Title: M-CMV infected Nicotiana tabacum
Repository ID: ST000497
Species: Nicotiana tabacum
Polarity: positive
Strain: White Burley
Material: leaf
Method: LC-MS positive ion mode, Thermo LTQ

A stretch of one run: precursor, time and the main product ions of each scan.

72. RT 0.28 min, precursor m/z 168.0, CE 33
83.9 74
84.9 56
120.9 284
121.9 185
122.9 60
125.0 21
130.0 22
131.3 27
132.1 26
134.9 70
139.0 128
140.1 186
141.2 25
149.1 340
149.8 999
151.0 501
168.0 54

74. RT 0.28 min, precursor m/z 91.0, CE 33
62.0 35
72.8 128
73.9 25
90.9 999

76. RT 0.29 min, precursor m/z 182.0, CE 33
104.8 21
133.0 469
134.0 999
134.9 394
136.0 56
162.0 39
163.2 94
163.9 205
165.0 28

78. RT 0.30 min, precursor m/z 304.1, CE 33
111.0 24
199.1 186
285.2 27
286.3 136
287.0 999

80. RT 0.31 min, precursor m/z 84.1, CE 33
83.0 27
83.9 999

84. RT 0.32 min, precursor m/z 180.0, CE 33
122.9 56
132.0 113
133.0 709
134.1 731
135.1 202
136.0 21
137.1 31
146.9 57
150.9 91
152.0 33
160.9 182
161.9 242
163.0 999
180.0 27

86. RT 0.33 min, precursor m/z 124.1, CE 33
67.9 67
94.8 28
106.0 47
106.9 999
123.9 595

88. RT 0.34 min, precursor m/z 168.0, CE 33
83.9 111
84.9 63
107.0 33
109.0 23
120.9 318
122.0 171
123.0 84
123.9 28
125.0 32
127.0 26
131.0 27
132.0 31
135.0 58
136.1 20
139.0 141
140.0 236
148.4 45
149.2 480
149.9 999
151.0 693
168.0 60

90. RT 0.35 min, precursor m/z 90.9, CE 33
71.9 25
72.9 104
74.0 36
90.9 999

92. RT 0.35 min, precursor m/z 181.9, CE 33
133.1 497
134.1 999
135.1 414
136.1 51
160.9 21
162.0 39
163.0 60
164.0 216
165.1 28

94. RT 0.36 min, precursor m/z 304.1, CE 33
111.0 26
199.2 161
285.4 27
286.2 64
286.8 999

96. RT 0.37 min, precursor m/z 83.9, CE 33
64.1 1
83.8 999

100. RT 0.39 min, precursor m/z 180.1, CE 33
123.1 23
132.1 81
133.0 650
133.9 999
135.0 211
146.8 30
151.0 40
152.1 24
161.0 95
162.1 223
163.1 652
180.0 30

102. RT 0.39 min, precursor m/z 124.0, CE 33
68.0 85
106.9 999
123.9 611

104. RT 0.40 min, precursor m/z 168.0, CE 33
84.0 77
85.0 33
107.0 26
111.0 21
121.0 274
122.0 140
123.0 71
125.0 34
131.0 27
131.9 22
134.8 40
139.0 111
140.0 202
148.3 23
149.0 309
149.9 999
151.1 535
168.0 36

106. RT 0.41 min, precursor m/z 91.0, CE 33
61.8 32
72.8 131
73.8 41
90.9 999

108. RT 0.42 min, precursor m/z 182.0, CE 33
133.0 452
134.0 999
135.0 356
136.0 52
161.0 20
162.0 40
163.2 72
163.9 222
165.1 34

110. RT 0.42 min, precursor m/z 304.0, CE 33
199.0 212
285.9 101
286.9 999

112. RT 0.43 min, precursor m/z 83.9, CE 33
83.8 999

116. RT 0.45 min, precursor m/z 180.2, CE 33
122.8 32
131.9 69
133.0 787
134.0 999
135.0 220
146.9 30
150.9 42
152.1 25
160.9 120
161.9 151
163.0 821
180.1 23

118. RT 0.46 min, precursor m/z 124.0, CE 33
67.8 72
95.1 31
106.0 38
106.8 999
123.9 644

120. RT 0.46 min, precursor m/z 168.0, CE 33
83.9 109
84.8 50
107.1 32
120.9 299
122.0 154
122.9 83
125.0 32
131.0 22
132.0 31
135.0 58
136.1 22
139.0 121
140.0 216
148.9 284
149.8 999
151.1 623
168.0 38

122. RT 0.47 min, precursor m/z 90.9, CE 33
61.9 27
72.0 31
73.0 113
74.0 26
90.8 999

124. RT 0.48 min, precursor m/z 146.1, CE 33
57.9 30
71.8 433
74.8 223
112.0 122
126.9 29
129.1 999
146.1 58

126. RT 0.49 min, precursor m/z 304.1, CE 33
111.0 21
199.1 235
285.2 30
286.4 251
287.1 999

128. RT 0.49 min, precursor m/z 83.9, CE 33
83.1 42
83.9 999

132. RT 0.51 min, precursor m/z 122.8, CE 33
104.0 35
104.8 999
122.9 277

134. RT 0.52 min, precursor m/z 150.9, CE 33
123.1 33
132.9 999
150.7 100

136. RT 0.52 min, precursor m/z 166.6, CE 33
107.0 28
120.0 159
120.9 173
122.0 21
123.0 130
124.0 24
133.8 52
134.9 244
138.0 84
139.0 196
147.9 999
148.9 687
152.8 28

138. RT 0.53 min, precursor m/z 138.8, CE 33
68.8 143
82.9 94
92.9 343
93.9 32
94.9 80
95.9 55
96.8 44
109.0 103
110.0 87
111.1 88
120.0 298
121.0 999
121.9 35
126.9 45
129.6 481
139.0 732
